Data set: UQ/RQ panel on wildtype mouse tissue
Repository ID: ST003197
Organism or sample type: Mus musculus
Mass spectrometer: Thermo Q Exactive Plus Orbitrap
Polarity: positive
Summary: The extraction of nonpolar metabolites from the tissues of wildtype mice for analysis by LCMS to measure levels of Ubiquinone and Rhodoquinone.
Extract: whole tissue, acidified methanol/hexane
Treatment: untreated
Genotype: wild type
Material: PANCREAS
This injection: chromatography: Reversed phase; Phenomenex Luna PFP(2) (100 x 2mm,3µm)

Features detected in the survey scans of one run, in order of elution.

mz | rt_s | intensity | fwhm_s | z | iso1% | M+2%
880.493 | 30 | 2.3e4 | 3 | - | - | -
872.560 | 30 | 1.9e4 | 3 | 1 | 62 | -
881.515 | 30 | 1.9e4 | 5 | - | - | -
842.574 | 31 | 2.3e4 | 4 | - | - | -
718.570 | 31 | 1.8e4 | 3 | - | - | -
878.541 | 31 | 1.8e4 | 2 | - | - | -
680.480 | 31 | 1.7e4 | 6 | - | - | -
903.576 | 31 | 1.6e4 | 3 | - | - | -
601.515 | 31 | 1.5e4 | 7 | - | - | -
809.610 | 31 | 1.5e4 | 1 | - | - | -
881.500 | 31 | 2.0e4 | 4 | - | - | -
863.556 | 31 | 1.8e4 | 2 | - | - | -
891.471 | 31 | 1.4e4 | 4 | - | - | -
928.775 | 31 | 1.6e4 | 2 | - | - | -
757.574 | 31 | 1.6e4 | 2 | - | - | -
732.570 | 32 | 2.0e4 | 2 | - | - | -
765.611 | 32 | 1.5e4 | 1 | - | - | -
877.565 | 32 | 1.5e4 | 3 | - | - | -
880.511 | 33 | 1.7e4 | 2 | - | - | -
639.204 | 33 | 1.5e4 | 1 | - | - | -
834.530 | 35 | 1.7e4 | 2 | - | - | -
890.445 | 36 | 2.3e4 | 4 | - | - | -
881.507 | 36 | 1.8e4 | 7 | - | - | -
890.467 | 37 | 1.9e4 | 2 | - | - | -
814.547 | 37 | 2.5e4 | 6 | - | - | -
880.497 | 37 | 2.3e4 | 10 | - | - | -
872.567 | 37 | 1.8e4 | 3 | - | - | -
808.589 | 37 | 1.5e4 | 2 | - | - | -
815.680 | 38 | 3.0e4 | 1 | - | - | -
785.613 | 38 | 2.8e4 | 9 | - | - | -
862.535 | 38 | 2.4e4 | 11 | - | - | -
834.518 | 38 | 1.7e4 | 3 | - | - | -
732.579 | 38 | 1.9e4 | 3 | - | - | -
861.524 | 38 | 1.6e4 | 8 | - | - | -
756.566 | 39 | 3.0e4 | 9 | - | - | -
890.437 | 39 | 2.0e4 | 1 | - | - | -
834.598 | 39 | 2.8e4 | 7 | - | - | -
890.465 | 39 | 2.1e4 | 6 | 1 | 61 | -
621.303 | 39 | 2.2e4 | 2 | 1 | 39 | -
788.919 | 39 | 1.5e4 | 2 | - | - | -
748.607 | 40 | 3.6e4 | 9 | - | - | -
732.572 | 40 | 2.0e4 | 3 | - | - | -
718.563 | 40 | 1.9e4 | 7 | - | - | -
616.464 | 40 | 1.8e4 | 3 | - | - | -
756.579 | 40 | 2.5e4 | 2 | 1 | 48 | -
872.557 | 40 | 1.8e4 | 3 | - | - | -
878.523 | 40 | 1.6e4 | 2 | - | - | -
775.609 | 40 | 4.0e4 | 16 | - | - | -
802.643 | 40 | 2.3e4 | 7 | - | - | -
872.567 | 40 | 1.9e4 | 11 | - | - | -
843.665 | 40 | 1.5e4 | 15 | - | - | -
815.692 | 40 | 3.2e4 | 3 | - | - | -
776.565 | 41 | 2.3e4 | 5 | 1 | 43 | -
752.546 | 41 | 1.5e4 | 6 | - | - | -
653.545 | 41 | 2.8e4 | 70 | - | - | -
834.515 | 41 | 1.6e4 | 3 | - | - | -
731.591 | 41 | 3.3e4 | 7 | - | - | -
655.566 | 41 | 2.1e4 | 13 | 1 | 46 | -
602.271 | 41 | 1.4e4 | 2 | 1 | 57 | -
878.543 | 41 | 1.4e4 | 1 | - | - | -
772.632 | 41 | 1.9e4 | 9 | - | - | -
844.622 | 41 | 1.7e4 | 3 | - | - | -
928.777 | 42 | 1.5e4 | 24 | - | - | -
808.596 | 42 | 2.2e4 | 10 | - | - | -
806.572 | 42 | 2.1e4 | 34 | - | - | -
708.499 | 42 | 2.1e4 | 11 | - | - | -
815.668 | 43 | 3.4e4 | 4 | - | - | -
902.590 | 43 | 2.8e4 | 11 | - | - | -
767.554 | 43 | 1.5e4 | 10 | - | - | -
625.519 | 43 | 3.6e4 | 57 | - | - | -
834.619 | 43 | 2.8e4 | 2 | - | - | -
718.570 | 43 | 1.6e4 | 6 | - | - | -
776.584 | 44 | 1.4e4 | 1 | - | - | -
766.550 | 44 | 3.2e4 | 39 | - | - | -
692.520 | 44 | 1.4e4 | 12 | 1 | 60 | -
765.619 | 44 | 1.5e4 | 3 | - | - | -
850.555 | 44 | 1.5e4 | 8 | - | - | -
876.559 | 44 | 3.6e4 | 12 | 1 | 58 | 55
927.524 | 44 | 1.5e4 | 4 | - | - | -
824.559 | 45 | 1.5e4 | 2 | - | - | -
799.540 | 45 | 3.6e4 | 3 | - | - | -
875.498 | 45 | 4.1e4 | 4 | - | - | -
732.575 | 45 | 1.8e4 | 2 | - | - | -
772.505 | 45 | 2.7e4 | 3 | - | - | -
854.590 | 45 | 1.5e4 | 2 | - | - | -
718.281 | 45 | 2.0e4 | 6 | 2 | 73 | -
832.591 | 46 | 1.4e4 | 8 | - | - | -
833.439 | 46 | 2.9e4 | 4 | - | - | -
802.629 | 46 | 1.5e4 | 2 | - | - | -
757.569 | 46 | 1.8e4 | 9 | - | - | -
878.568 | 46 | 1.9e4 | 2 | - | - | -
756.563 | 46 | 3.8e4 | 27 | - | - | -
815.680 | 46 | 3.1e4 | 1 | - | - | -
796.565 | 46 | 1.7e4 | 2 | - | - | -
732.571 | 46 | 1.8e4 | 2 | - | - | -
732.581 | 47 | 1.8e4 | 2 | - | - | -
926.520 | 47 | 1.8e4 | 4 | - | - | -
708.503 | 47 | 1.7e4 | 2 | - | - | -
881.513 | 47 | 1.5e4 | 3 | - | - | -
780.589 | 47 | 2.2e4 | 13 | - | - | -
772.624 | 47 | 1.6e4 | 2 | - | - | -
802.650 | 47 | 1.6e4 | 1 | - | - | -
815.664 | 48 | 3.6e4 | 1 | - | - | -
844.609 | 48 | 1.6e4 | 8 | 1 | 62 | -
772.635 | 49 | 2.1e4 | 2 | - | - | -
881.502 | 49 | 1.8e4 | 3 | - | - | -
814.547 | 49 | 2.5e4 | 9 | - | - | -
902.572 | 49 | 1.9e4 | 1 | - | - | -
749.622 | 49 | 1.5e4 | 1 | - | - | -
880.493 | 49 | 2.2e4 | 7 | - | - | -
929.636 | 49 | 1.6e4 | 1 | - | - | -
928.610 | 50 | 3.3e4 | 2 | 1 | 38 | -
808.600 | 50 | 2.3e4 | 15 | - | - | -
796.570 | 50 | 1.6e4 | 2 | - | - | -
802.641 | 50 | 2.0e4 | 5 | - | - | -
886.580 | 50 | 1.6e4 | 2 | - | - | -
844.619 | 50 | 1.6e4 | 2 | - | - | -
765.610 | 50 | 1.6e4 | 12 | - | - | -
872.560 | 50 | 1.5e4 | 1 | - | - | -
876.554 | 51 | 2.2e4 | 1 | - | - | -
776.559 | 51 | 1.7e4 | 1 | - | - | -
776.578 | 51 | 1.7e4 | 1 | - | - | -
780.588 | 51 | 2.2e4 | 3 | - | - | -
902.589 | 51 | 1.7e4 | 1 | - | - | -
604.538 | 51 | 2.0e4 | 136 | - | - | -
772.632 | 51 | 1.8e4 | 3 | - | - | -
878.561 | 52 | 1.5e4 | 1 | - | - | -
780.595 | 52 | 1.8e4 | 1 | - | - | -
876.562 | 52 | 2.5e4 | 5 | - | - | -
881.501 | 52 | 1.8e4 | 3 | - | - | -
601.336 | 53 | 2.7e4 | 8 | 1 | 37 | -
902.580 | 53 | 1.8e4 | 2 | - | - | -
688.581 | 53 | 1.9e4 | 1 | - | - | -
835.610 | 53 | 1.5e4 | 1 | - | - | -
872.565 | 53 | 1.9e4 | 8 | - | - | -
619.517 | 53 | 1.5e4 | 2 | - | - | -
775.623 | 54 | 3.0e4 | 1 | - | - | -
732.575 | 54 | 1.9e4 | 3 | - | - | -
802.640 | 54 | 1.8e4 | 4 | 1 | 53 | -
765.619 | 54 | 1.5e4 | 1 | - | - | -
902.570 | 54 | 1.7e4 | 1 | - | - | -
861.530 | 54 | 1.5e4 | 2 | - | - | -
878.570 | 54 | 1.5e4 | 3 | - | - | -
815.683 | 55 | 3.0e4 | 2 | - | - | -
861.520 | 55 | 1.8e4 | 5 | - | - | -
862.537 | 55 | 2.5e4 | 9 | - | - | -
834.516 | 55 | 1.7e4 | 4 | 1 | 55 | -
780.586 | 55 | 2.3e4 | 4 | - | - | -
902.593 | 55 | 1.7e4 | 1 | - | - | -
878.544 | 55 | 1.4e4 | 1 | - | - | -
776.558 | 56 | 1.9e4 | 3 | - | - | -
732.568 | 56 | 1.9e4 | 1 | - | - | -
880.494 | 56 | 2.0e4 | 6 | - | - | -
902.571 | 56 | 1.8e4 | 3 | - | - | -
834.598 | 57 | 3.1e4 | 149 | - | - | -
780.590 | 57 | 2.2e4 | 92 | - | - | -
796.574 | 57 | 1.6e4 | 5 | - | - | -
785.603 | 57 | 2.9e4 | 2 | - | - | -
876.558 | 57 | 2.8e4 | 7 | - | - | -
844.611 | 57 | 1.9e4 | 11 | - | - | -
718.563 | 57 | 1.8e4 | 18 | - | - | -
881.515 | 57 | 1.8e4 | 7 | - | - | -
785.611 | 58 | 3.1e4 | 11 | - | - | -
862.537 | 58 | 2.6e4 | 16 | - | - | -
772.632 | 58 | 1.9e4 | 12 | - | - | -
752.533 | 58 | 1.7e4 | 4 | - | - | -
878.539 | 58 | 1.5e4 | 2 | - | - | -
802.642 | 58 | 2.2e4 | 11 | - | - | -
807.577 | 58 | 1.5e4 | 11 | - | - | -
902.596 | 58 | 1.9e4 | 3 | - | - | -
843.680 | 59 | 1.7e4 | 1 | - | - | -
776.562 | 59 | 2.2e4 | 3 | - | - | -
688.518 | 59 | 1.4e4 | 5 | - | - | -
886.548 | 59 | 1.5e4 | 18 | - | - | -
749.615 | 59 | 1.4e4 | 1 | - | - | -
834.516 | 59 | 1.9e4 | 5 | - | - | -
722.504 | 60 | 1.5e4 | 11 | - | - | -
902.573 | 60 | 1.7e4 | 2 | - | - | -
732.560 | 60 | 1.8e4 | 1 | - | - | -
757.571 | 60 | 1.4e4 | 8 | - | - | -
872.574 | 61 | 1.5e4 | 1 | - | - | -
926.519 | 61 | 1.4e4 | 26 | - | - | -
732.571 | 61 | 2.0e4 | 1 | - | - | -
644.496 | 61 | 2.0e4 | 5 | 1 | 27 | -
902.590 | 61 | 1.7e4 | 1 | - | - | -
843.684 | 62 | 1.6e4 | 1 | - | - | -
814.547 | 62 | 2.6e4 | 5 | - | - | -
843.664 | 62 | 1.4e4 | 4 | - | - | -
776.554 | 62 | 1.9e4 | 4 | - | - | -
902.596 | 63 | 1.9e4 | 2 | - | - | -
875.495 | 63 | 1.9e4 | 7 | - | - | -
708.502 | 63 | 2.3e4 | 23 | - | - | -
748.610 | 63 | 3.9e4 | 88 | 1 | 22 | -
708.500 | 63 | 2.1e4 | 2 | - | - | -
872.560 | 64 | 1.9e4 | 11 | - | - | -
680.482 | 64 | 1.6e4 | 4 | 1 | 61 | -
815.692 | 64 | 3.0e4 | 1 | - | - | -
876.560 | 64 | 2.7e4 | 14 | - | - | -
718.572 | 64 | 1.7e4 | 2 | - | - | -
634.452 | 64 | 1.5e4 | 8 | - | - | -
